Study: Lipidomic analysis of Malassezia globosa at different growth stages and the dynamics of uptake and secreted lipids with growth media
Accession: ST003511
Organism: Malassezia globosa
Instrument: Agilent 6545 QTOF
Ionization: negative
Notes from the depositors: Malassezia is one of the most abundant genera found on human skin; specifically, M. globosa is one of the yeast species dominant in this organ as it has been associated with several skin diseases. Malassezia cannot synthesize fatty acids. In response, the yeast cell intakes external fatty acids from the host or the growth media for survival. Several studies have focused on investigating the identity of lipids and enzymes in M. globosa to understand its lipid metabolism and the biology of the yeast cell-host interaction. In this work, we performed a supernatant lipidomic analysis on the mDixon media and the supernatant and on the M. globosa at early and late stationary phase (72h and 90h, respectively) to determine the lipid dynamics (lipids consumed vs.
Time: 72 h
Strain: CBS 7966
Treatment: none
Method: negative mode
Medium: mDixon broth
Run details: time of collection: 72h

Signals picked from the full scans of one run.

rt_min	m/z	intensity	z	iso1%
24.92	384.936	1.1e3	-	-
24.92	303.055	2.0e3	-	-
24.93	173.061	1.6e3	-	-
24.95	207.008	1.2e3	-	-
24.95	217.997	1.2e3	-	-
24.96	162.007	9.4e2	-	-
24.97	387.288	9.4e2	-	-
25.00	203.015	9.0e2	-	-
25.00	446.321	9.9e2	-	-
25.01	272.985	1.4e3	-	-
25.01	132.000	9.4e2	-	-
25.02	170.833	1.1e3	-	-
25.02	102.006	1.4e3	-	-
25.04	274.060	1.4e3	-	-
25.04	289.109	1.4e3	-	-
25.04	190.019	1.3e3	-	-
25.04	250.059	9.0e2	-	-
25.05	247.062	9.9e2	-	-
25.05	357.987	1.1e3	-	-
25.07	203.017	9.8e2	-	-
25.08	116.929	1.2e3	-	-
25.08	969.005	9.3e2	-	-
25.08	260.008	9.0e2	-	-
25.09	116.003	1.0e3	-	-
25.09	202.002	8.8e2	-	-
25.10	278.057	9.4e2	-	-
25.10	132.015	1.7e3	-	-
25.11	246.066	1.0e3	-	-
25.11	175.057	1.1e3	-	-
25.12	102.005	1.0e3	-	-
25.13	358.984	1.0e3	-	-
25.13	205.067	9.2e2	-	-
25.15	263.058	1.1e3	-	-
25.15	217.996	9.4e2	-	-
25.16	307.045	1.2e3	-	-
25.16	160.009	9.3e2	-	-
25.17	157.015	1.5e3	-	-
25.18	129.021	1.3e3	-	-
25.18	416.319	9.0e2	-	-
25.20	129.976	1.0e3	-	-
25.22	134.894	1.7e3	-	-
25.22	415.311	1.5e3	-	-
25.23	161.006	9.8e2	-	-
25.23	107.013	9.4e2	-	-
25.26	203.021	9.7e2	-	-
25.28	128.002	1.6e3	-	-
25.28	415.318	1.3e3	-	-
25.28	315.077	9.6e2	-	-
25.30	161.063	1.5e3	-	-
25.30	206.056	1.5e3	-	-
25.31	177.002	1.3e3	-	-
25.32	102.061	1.0e3	-	-
25.32	265.149	9.1e2	-	-
25.32	117.000	1.9e3	-	-
25.33	154.974	9.7e2	-	-
25.38	955.971	1.9e3	-	-
25.38	102.957	1.3e3	-	-
25.38	292.055	1.2e3	-	-
25.40	415.308	1.5e3	-	-
25.42	415.320	1.0e3	-	-
25.43	132.996	1.0e3	-	-
25.44	187.004	1.5e3	-	-
25.45	102.005	1.1e3	-	-
25.46	446.320	9.1e2	-	-
25.47	119.052	1.1e3	-	-
25.47	271.989	1.0e3	-	-
25.47	415.313	1.0e3	-	-
25.48	205.066	1.1e3	-	-
25.50	247.062	1.1e3	-	-
25.50	169.834	1.0e3	-	-
25.52	225.026	9.2e2	-	-
25.54	357.987	1.2e3	-	-
25.56	131.052	1.0e3	-	-
25.57	201.055	1.4e3	-	-
25.57	107.013	1.3e3	-	-
25.58	102.957	1.6e3	-	-
25.58	318.105	9.9e2	-	-
25.58	255.234	1.0e3	-	-
25.60	166.042	1.2e3	-	-
25.60	415.313	1.3e3	-	-
25.61	520.910	9.9e2	-	-
25.62	233.009	9.5e2	-	-
25.63	134.894	1.7e3	-	-
25.63	415.320	1.2e3	-	-
25.63	129.004	9.5e2	-	-
25.63	315.077	8.8e2	-	-
25.66	174.007	1.0e3	-	-
25.66	1176.781	9.2e2	-	-
25.66	203.015	9.0e2	-	-
25.67	217.055	1.1e3	-	-
25.67	281.250	8.9e2	-	-
25.67	203.000	1.3e3	-	-
25.69	337.206	1.3e3	-	-
25.71	175.004	1.3e3	-	-
25.72	114.005	1.4e3	-	-
25.74	339.327	1.1e3	-	-
25.76	177.001	1.5e3	-	-
25.77	444.321	9.7e2	-	-
25.77	166.042	1.1e3	-	-
25.78	452.923	1.3e3	-	-
